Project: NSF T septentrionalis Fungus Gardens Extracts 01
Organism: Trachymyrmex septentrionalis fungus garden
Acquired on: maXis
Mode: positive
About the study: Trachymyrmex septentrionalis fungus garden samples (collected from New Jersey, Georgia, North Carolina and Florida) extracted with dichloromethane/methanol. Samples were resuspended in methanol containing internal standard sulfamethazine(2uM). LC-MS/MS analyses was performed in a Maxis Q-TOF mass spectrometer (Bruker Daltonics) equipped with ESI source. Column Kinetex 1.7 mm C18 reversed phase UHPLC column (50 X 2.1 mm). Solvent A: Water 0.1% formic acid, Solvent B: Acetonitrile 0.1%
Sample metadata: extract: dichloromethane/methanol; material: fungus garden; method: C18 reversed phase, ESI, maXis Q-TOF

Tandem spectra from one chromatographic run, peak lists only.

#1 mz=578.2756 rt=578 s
≤ 5 %: m/z 243.1019	260.0174	271.1685	300.1626	341.2086	356.2285	467.1534	525.2092
5–25 %: m/z 189.1262	193.0889	208.1409	299.1656	300.0533	316.0771	355.2246	357.1203	466.1487	524.2119
25–60 %: m/z 356.1134	523.2147
> 60 %: m/z 207.1382	522.2111

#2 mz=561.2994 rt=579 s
≤ 5 %: m/z 252.0519	297.2113	378.1913	396.3191
5–25 %: m/z 197.1362	224.1989	247.2075	261.2213	267.2088	277.1961	282.2758	296.2115	310.3083	312.2365	360.3298	377.1868	395.3144	503.3300	508.1754
25–60 %: m/z 251.0482	394.3134
> 60 %: m/z 295.2083

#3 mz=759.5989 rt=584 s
≤ 5 %: m/z 275.1384	388.3579	394.3954	395.3393	742.6011
5–25 %: m/z 184.0735	189.1595	272.1978	284.2946	393.3282	393.3923	397.3463	442.4049	447.2667	448.2729	470.3996	553.4288	554.4319	571.4503
25–60 %: m/z 367.3800
> 60 %: m/z 366.3723	392.3873

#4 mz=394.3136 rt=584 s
≤ 5 %: m/z 177.1575	181.1591	193.1967	219.2095	226.2201	254.2453	256.2643	266.2448	310.2163	311.2218	312.3284
5–25 %: m/z 184.1696	275.2713	276.2741	293.2859	311.3134
25–60 %: m/z 310.3091
> 60 %: m/z 392.3890

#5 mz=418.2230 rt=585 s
5–25 %: m/z 166.9847	168.9941	169.0385	175.1526	193.1976	194.0089	201.1621	217.2013	219.2221	221.2299	254.1085	259.0375	276.2524	277.1605	284.3065	302.2904	313.1446	339.2581	360.1919	416.3995
25–60 %: m/z 418.2247
> 60 %: m/z 167.9890

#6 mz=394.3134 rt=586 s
≤ 5 %: m/z 181.1588	191.1854	196.1715	198.1883	205.1933	210.1849	212.2034	219.2057	240.2360	251.2386	254.2504	268.2951	276.2761	294.2823	312.3166
5–25 %: m/z 199.9654	275.2728	293.2831	311.3143
25–60 %: m/z 310.3113
> 60 %: m/z 392.3886

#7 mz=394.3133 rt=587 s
≤ 5 %: m/z 166.9861	167.9930	177.1632	184.1686	195.1781	215.1758	226.2157	243.1182	254.2570	268.3023	275.3088	292.2970	293.2849	294.2844	311.3077	312.3199	337.1942
5–25 %: m/z 199.9675	275.2711	276.2772	310.3102
> 60 %: m/z 392.3882

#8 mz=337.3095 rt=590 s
≤ 5 %: m/z 205.1943	212.1459	248.0571	297.1726	334.2135
5–25 %: m/z 200.1982	257.2696
> 60 %: m/z 256.2634

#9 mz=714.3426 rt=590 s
≤ 5 %: m/z 256.0805	300.0497	321.2238	358.1208	386.2198	548.3594	576.5099	577.5169	659.2753	660.2891
5–25 %: m/z 189.1273	265.1595	356.1100	368.2044	385.2195	401.2699	547.3635	575.4980	658.2778
25–60 %: m/z 400.2716	714.3428
> 60 %: m/z 399.2686

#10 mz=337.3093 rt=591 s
≤ 5 %: m/z 185.8633	201.0615	226.1346	238.2543	256.3030	284.2945
5–25 %: m/z 257.2679
> 60 %: m/z 256.2632

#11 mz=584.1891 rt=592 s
≤ 5 %: m/z 174.1433	177.0508	185.0964	185.1486	282.2773	283.1916	337.1213	430.3262	471.3300	502.2124	503.2862	567.4617
5–25 %: m/z 245.1091	246.1152	336.1288	418.2055	419.2017	502.2747	566.4590
25–60 %: m/z 282.1883	335.1247
> 60 %: m/z 417.2025

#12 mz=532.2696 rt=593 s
5–25 %: m/z 179.0826	189.1414	197.0983	251.0463	260.0227	280.2564	295.2020	309.2152	321.1790	343.2463	363.3467	390.1948	453.3899	529.2937	530.3051	530.3325
25–60 %: m/z 239.1411	316.0816	362.3354	477.2113
> 60 %: m/z 476.2053	532.2685

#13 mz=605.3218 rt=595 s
5–25 %: m/z 171.9680	172.9633	182.0534	191.0998	194.9268	214.0200	259.1227	302.1767	340.0808	354.1054	355.1164	404.2112	405.2223	436.1834	437.1960	537.2026	570.1951	603.4407	603.4795
25–60 %: m/z 170.9684
> 60 %: m/z 181.0433	213.0154

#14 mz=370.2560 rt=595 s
≤ 5 %: m/z 230.1124	245.1198	258.1324	289.0846	300.1861	312.3336	353.2135
5–25 %: m/z 176.0524	189.0606	199.9643	218.1010	232.1251	244.1185	272.1480	284.2928	285.2971	286.1650	286.3029	288.1822	314.1900	368.4219
> 60 %: m/z 370.2547

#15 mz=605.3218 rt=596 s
≤ 5 %: m/z 185.1299
5–25 %: m/z 171.0050	172.9662	182.0488	183.0385	253.2035	259.1240	302.1769	340.0842	341.0818	398.1392	404.2127	438.1994	476.2074	546.2547	603.3895	603.5352
25–60 %: m/z 170.9673	213.0168	396.1439	397.1475
> 60 %: m/z 181.0458

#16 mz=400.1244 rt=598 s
≤ 5 %: m/z 167.0486	205.1382	233.9410	260.2065
5–25 %: m/z 167.9828	168.9798	168.9987	197.9470	199.9645	200.9664	202.9667	229.1525	232.9399	284.2050	300.2390	316.2604	327.2525	339.1376
25–60 %: m/z 166.9838	201.9636
> 60 %: m/z 231.9368	398.3403

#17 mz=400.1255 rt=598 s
≤ 5 %: m/z 168.9845	190.1808	198.9566	200.9687	232.1680	235.1111	257.1688	368.0811	397.3139
5–25 %: m/z 167.9888	199.9672	204.1387	232.9427	233.9313	316.2757	332.2207	342.2731	397.3566
25–60 %: m/z 201.9618	398.3419
> 60 %: m/z 166.9854	231.9369

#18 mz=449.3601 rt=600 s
5–25 %: m/z 203.1773	208.0870	247.2760	253.2115	263.1797	266.2114	271.2326	271.2576	283.2572	304.1945	307.1644	312.0890	316.1694	350.3367	397.3942	404.1984	418.2209
25–60 %: m/z 231.1755	311.2853	447.2890
> 60 %: m/z 447.3672	449.3579

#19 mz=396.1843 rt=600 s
≤ 5 %: m/z 165.9792	166.9851	323.2582
5–25 %: m/z 200.9677	201.9610
25–60 %: m/z 394.3457
> 60 %: m/z 199.9654

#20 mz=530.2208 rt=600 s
≤ 5 %: m/z 195.0627	321.1295	329.1086	341.1435	496.2325
5–25 %: m/z 193.1022	225.0749	293.1555	295.1673	307.1712	322.1896	345.2208	353.1603	363.2351	364.2410	391.2126	396.2142	397.2073	400.2068	428.2109
25–60 %: m/z 395.2080
> 60 %: m/z 321.1885

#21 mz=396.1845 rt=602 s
≤ 5 %: m/z 165.9778	167.9869	312.3303
5–25 %: m/z 166.9856	200.9660	201.9623	394.3472
> 60 %: m/z 199.9659

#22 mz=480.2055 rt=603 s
5–25 %: m/z 167.9936	168.9950	181.1049	199.1407	199.9506	235.0908	239.2356	260.2011	277.1949	282.2784	295.2448	309.2873	310.0927	310.3108	313.2213	315.0091	363.2694	398.3329	478.4412
25–60 %: m/z 197.9510	295.2102
> 60 %: m/z 480.2073

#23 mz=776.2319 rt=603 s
5–25 %: m/z 184.0742	224.0641	266.9136	268.9475	268.9836	281.0500	286.0104	360.0290	371.0978	372.1020	593.3767	720.5242	773.5498
25–60 %: m/z 223.0642	285.0119	299.0640	356.0668	357.0675	359.0287	693.9922	719.5100
> 60 %: m/z 355.0683

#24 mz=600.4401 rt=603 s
5–25 %: m/z 186.1380	203.1409	239.1427	251.0466	256.2135	257.2205	260.1727	303.2314	359.3395	370.2312	431.2228	433.2108	485.3351	597.5138	598.3408	598.4604
25–60 %: m/z 174.1357	185.1283	259.1683	301.2191
> 60 %: m/z 173.1339	255.2119

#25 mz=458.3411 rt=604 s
≤ 5 %: m/z 173.1131	189.0701	189.1718	192.1924	205.0868	212.2403	222.1103	302.2485	314.2832	366.4090	375.2547	376.2505
5–25 %: m/z 221.1158	458.3447
> 60 %: m/z 220.1108

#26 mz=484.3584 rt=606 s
≤ 5 %: m/z 185.1099	187.1437	205.0875	205.1642	208.1266	211.1172	219.1031	241.0918	243.2133	282.2824	304.3030	306.1461	340.2921	341.3009	419.2808	481.4483
5–25 %: m/z 207.1163	221.1161	246.0934	296.2177	484.3543
> 60 %: m/z 220.1111

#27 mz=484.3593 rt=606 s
≤ 5 %: m/z 169.9337	192.0907	199.1248	203.1278	205.0920	218.0932	248.1095	252.1756	259.2404	282.0225	309.2242	340.2965	401.2563	404.3804	481.4437	482.2250	482.4896
5–25 %: m/z 207.1149	221.1127	246.0927	484.3593
> 60 %: m/z 220.1121

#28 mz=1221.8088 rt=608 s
5–25 %: m/z 291.2096	502.2738	520.2862	644.5044	715.5457	740.5651	833.6591	839.6576	858.6731
25–60 %: m/z 231.0858	272.1970	542.4558	643.5076	697.5351	714.5452	814.6492	857.6693
> 60 %: m/z 290.2064	696.5313	813.6452	831.6565	832.6652

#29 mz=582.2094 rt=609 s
≤ 5 %: m/z 201.0448	220.0274	233.1538	246.2177	282.2892	284.1362	301.1751	302.0927	315.1085	334.1472	381.2368
5–25 %: m/z 228.0845	272.1444	306.1340	318.1319	416.1235	417.2226	417.3037
25–60 %: m/z 248.2377	333.1456	416.2234
> 60 %: m/z 415.2232

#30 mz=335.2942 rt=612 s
≤ 5 %: m/z 290.2892
5–25 %: m/z 189.1129	192.1838	209.0781	223.1222	224.1317	251.1715	317.1295	323.2356	333.1474	333.3300
> 60 %: m/z 256.2625

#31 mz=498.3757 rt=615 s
5–25 %: m/z 165.0276	176.0219	183.1311	201.1631	207.1537	237.0850	241.1129	251.1961	265.1667	296.2906	308.9731	315.3035	316.2183	320.2524	324.2904	359.1043	384.2371	468.3790	496.3346	496.4482	498.3734
> 60 %: m/z 207.1163

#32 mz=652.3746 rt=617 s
5–25 %: m/z 193.0807	277.1631	278.1602	279.1615	281.2203	294.1419	304.1574	314.1504	350.1555	370.3203	412.1423	491.3530	494.1876	598.4186
25–60 %: m/z 457.7982	493.1773	517.1959	518.2138	528.2521	649.5295
> 60 %: m/z 293.1901	491.1805

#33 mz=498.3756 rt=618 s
≤ 5 %: m/z 178.0822	179.0913	198.1512	201.1570	223.1092	240.0892	257.1003	268.2611	284.0289	285.7780	309.1305	359.3340	410.1507	441.7884	477.4022	478.4191	481.2667
5–25 %: m/z 205.1044	208.1208	241.1071	495.3999
> 60 %: m/z 207.1164

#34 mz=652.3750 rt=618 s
5–25 %: m/z 189.1063	201.1350	231.0832	290.2133	318.0232	346.2644	383.3438	432.1442	473.1644	649.4736
25–60 %: m/z 351.2992	449.1755	457.8057	458.2935	458.8095	489.1798	527.2509	649.5444
> 60 %: m/z 293.1964	457.2976	491.1853	517.1934

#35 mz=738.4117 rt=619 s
5–25 %: m/z 173.1320	174.1367	207.1472	234.1448	255.2134	271.2174	290.2294	309.1536	347.2552	348.2507	395.4132	489.3499	571.4222	572.4266	572.4603	599.5021	719.5178	720.5142
25–60 %: m/z 308.1468	346.2522	394.4012
> 60 %: m/z 289.2272

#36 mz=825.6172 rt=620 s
≤ 5 %: m/z 350.1918	498.3410
5–25 %: m/z 261.1488	270.1485	288.1640	290.1713	304.1548	316.1532	332.1484	336.1661	350.1642	353.1798	372.2781	464.3106	645.4747	645.5097	680.4758	822.0152
25–60 %: m/z 306.1697	335.1703
> 60 %: m/z 334.1651	352.1767

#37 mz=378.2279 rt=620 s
≤ 5 %: m/z 299.8323	376.0198
5–25 %: m/z 168.9966	170.0087	236.1219	269.2631	278.1711	280.3046	299.3135	346.2280	374.2847	375.9814
25–60 %: m/z 298.3117	340.3216	375.2736	376.2727
> 60 %: m/z 167.9937

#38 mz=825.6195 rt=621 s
≤ 5 %: m/z 242.1577	256.1328	289.1614	298.1475	307.1690	482.3089	646.4858	646.5325	662.4807	680.4839
5–25 %: m/z 270.1513	288.1585	306.1672	316.1528	332.1491	335.1740	350.1631	353.1777	394.1632	464.2935
> 60 %: m/z 334.1647	352.1749

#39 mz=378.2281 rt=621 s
5–25 %: m/z 169.9908	222.2107	236.0621	250.1676	298.0959	312.2708	355.9800	375.2845
25–60 %: m/z 170.9933	222.1031	222.1234	256.2620	298.3095	299.3152	340.3456
> 60 %: m/z 167.9954

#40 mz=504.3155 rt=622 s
≤ 5 %: m/z 168.0730	192.1460	241.2060	256.1733	265.1631	277.1739	298.3052	318.3186	338.3405	339.3453	379.2012	470.2564
5–25 %: m/z 167.9945	336.3305	377.2159	378.2084	403.2217	405.2086	406.2039	434.4401
> 60 %: m/z 376.2120	404.2092

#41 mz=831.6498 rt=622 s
5–25 %: m/z 290.2065	366.2383	453.2218	514.4567	531.2567	542.4562	543.4646	573.3513	580.3629	599.4816	625.4952	675.9846	706.5753	707.5317	770.5469	771.5527	813.6355	828.6049
25–60 %: m/z 272.1947	579.3685	706.4999
> 60 %: m/z 705.4983

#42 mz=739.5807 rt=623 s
≤ 5 %: m/z 216.1312	281.1553	369.4029	504.2075	736.3814
5–25 %: m/z 216.1472	217.1314	244.1344	245.1368	262.1411	272.1296	280.1548	288.1225	290.1394	291.1390	306.1350	309.1527	368.3481	369.3576	571.4130	719.5161
> 60 %: m/z 308.1491

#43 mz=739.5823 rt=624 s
≤ 5 %: m/z 234.1474	263.1472	272.1265	291.1440	327.1673	357.1157	368.3468	369.3569	372.2758	719.5290	737.4081
5–25 %: m/z 216.1408	244.1323	262.1407	280.1547	288.1232	290.1397	306.1324	309.1524	310.1566	370.1250
> 60 %: m/z 308.1487

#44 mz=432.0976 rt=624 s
≤ 5 %: m/z 199.2238	429.3362
5–25 %: m/z 168.9966	194.0481	199.9615	200.9607	233.9361	234.1990	241.1954	263.9041	277.2126	295.1773	307.1830	312.2927	322.3118	349.2876	385.3746	430.4020	430.4335
25–60 %: m/z 167.9926
> 60 %: m/z 198.9578

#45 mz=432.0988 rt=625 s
5–25 %: m/z 169.0018	177.0907	199.0253	199.9607	200.0031	200.9529	219.1433	334.2801	350.3484	352.3544	371.4287	379.2955	389.3440	403.3220	413.4015	414.3978	429.3707	430.3974	430.4478
25–60 %: m/z 167.9924	311.2963
> 60 %: m/z 198.9553

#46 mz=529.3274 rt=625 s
≤ 5 %: m/z 175.0157	272.0606	279.2317	280.1633	282.2137	346.1828	362.3503	374.1277	403.3279	431.2821	433.2177	459.2376	494.3209	497.4905	526.4526
5–25 %: m/z 167.9973	403.2312	404.2263	432.2229
25–60 %: m/z 431.2272
> 60 %: m/z 402.2284	430.2206

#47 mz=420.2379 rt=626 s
5–25 %: m/z 167.9914	184.1693	195.0876	215.1771	260.2300	282.2809	284.2909	285.2957	288.2689	290.1478	311.2260	318.2291	322.2498	334.2592	335.1691	336.2725	338.2758	349.2232	350.2867	364.2946	378.3123
> 60 %: m/z 420.2391

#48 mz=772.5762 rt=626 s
5–25 %: m/z 215.1673	233.1752	245.0176	331.2463	353.2313	356.1247	360.0280	367.2647	397.3731	424.3350	447.3409	452.3398	455.3311	456.3451	493.3120	506.3091	605.3846	631.5764	661.4649	770.7255
25–60 %: m/z 184.0739
> 60 %: m/z 770.4092

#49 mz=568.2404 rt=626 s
5–25 %: m/z 191.1445	205.1582	209.1055	209.1327	217.0684	233.2276	259.2047	299.1898	299.3000	311.2094	329.1785	400.3170	401.2520	499.4776
25–60 %: m/z 243.2088	261.2213	282.2759	293.1909	310.3145	367.2620	498.4706
> 60 %: m/z 327.1805

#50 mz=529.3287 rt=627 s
5–25 %: m/z 175.0161	180.1803	194.1595	206.0114	206.2013	207.1432	214.1568	254.2462	261.2598	364.2933	364.3477	403.2317	404.2371	428.1825	431.2210	442.4420	448.3242	473.1399	485.2664	529.3354
> 60 %: m/z 402.2242	430.2212

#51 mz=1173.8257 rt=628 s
5–25 %: m/z 283.1790	661.5266	662.5410	681.5473	706.5435	734.5770	750.5694	751.5839	842.6750	1169.8405
25–60 %: m/z 272.1971	578.4876	679.5421	732.5803	733.5691	841.6817	850.6954	851.6888	868.6976
> 60 %: m/z 290.2104	849.6843	867.6846

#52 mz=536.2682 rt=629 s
≤ 5 %: m/z 197.1355	207.1201	226.1332	239.1467	282.2795	370.2855
5–25 %: m/z 225.1306	261.2209	296.2120	297.2118	313.2202	369.2845
> 60 %: m/z 295.2081

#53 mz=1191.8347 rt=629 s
5–25 %: m/z 189.1619	596.5138	653.5364	654.5294	698.5620	707.5532	724.5525	750.5847	751.5752	768.5977	868.6971	886.7086	887.7018
25–60 %: m/z 272.1952	706.5494	823.6654	824.6713	841.6757	842.6823	867.6938	885.7016
> 60 %: m/z 290.2082

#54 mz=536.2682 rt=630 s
≤ 5 %: m/z 226.1362	251.0467	277.1999	282.2761	297.2107
5–25 %: m/z 225.1297	261.2208	296.2123	313.2201	369.2838	370.2848
> 60 %: m/z 295.2084

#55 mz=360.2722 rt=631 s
≤ 5 %: m/z 211.1869	218.0874	291.1511	358.7686
5–25 %: m/z 358.3104
> 60 %: m/z 360.2718

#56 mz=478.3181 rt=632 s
5–25 %: m/z 168.9975	169.2070	169.9874	179.9993	214.0700	226.1641	226.2469	268.2056	310.2520	347.3395	367.3311	422.3741	427.3252	450.3343	476.3094	476.4217
25–60 %: m/z 461.3047	462.3007
> 60 %: m/z 167.9955	460.3054

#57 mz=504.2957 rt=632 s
≤ 5 %: m/z 167.9542	180.1440	187.1146	207.1700	219.2106	235.2052	237.0640	261.1379	270.0607	284.2934	285.2190	354.8085	359.6838	360.9569	414.3696	420.3768
5–25 %: m/z 168.9950	169.9914	221.2307	263.2372
25–60 %: m/z 245.2265
> 60 %: m/z 167.9936

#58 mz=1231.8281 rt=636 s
5–25 %: m/z 231.0829	635.5233	644.8748	654.5234	706.5482	707.5491	724.5743	750.5964	825.6774	867.6969	868.7019	1229.8069
25–60 %: m/z 291.2176	520.2932	653.5352	824.6780	843.6835	885.7041
> 60 %: m/z 290.2039	823.6586	841.6765	842.6783

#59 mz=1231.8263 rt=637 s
5–25 %: m/z 653.5421	724.5673	824.6761	886.7175	895.0925
25–60 %: m/z 189.1627	231.0873	596.4907	679.5335	707.5551	725.5793	750.5767	768.5798	823.6739	867.6914	885.7009	1229.7894
> 60 %: m/z 272.2030	290.2081	706.5493	841.6762	842.6873

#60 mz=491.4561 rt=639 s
≤ 5 %: m/z 169.9948	266.2794	284.3455	285.2569	286.3058	289.0915	368.3764	473.3023
25–60 %: m/z 285.2959	367.3759
> 60 %: m/z 284.2942	366.3730

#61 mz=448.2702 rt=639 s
5–25 %: m/z 168.0521	169.0004	170.0003	194.0131	227.0713	233.2281	263.2669	282.2850	305.2856	306.0279	362.1361	363.3787	364.3839	365.3596	368.4398	369.3045	389.2333	406.2639	429.3936
> 60 %: m/z 167.9951	448.2704

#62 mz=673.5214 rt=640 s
5–25 %: m/z 197.1310	217.2025	238.2143	281.2081	301.1693	338.2429	339.2462	353.2644	367.3832	387.2236	409.2898	425.3304	492.3198	497.3757	498.3889	506.3633	626.4402	671.5798
25–60 %: m/z 193.1192
> 60 %: m/z 177.0883	265.1740	337.2377

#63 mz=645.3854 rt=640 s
5–25 %: m/z 232.1159	249.1470	257.2298	353.2570	364.3676	369.3261	409.2856	475.1646	491.1808	492.2740	517.1957	642.4668	642.5179	643.4279	643.5233	643.5671
25–60 %: m/z 177.0869	338.2395	471.8207
> 60 %: m/z 337.2368	471.3103	497.3834
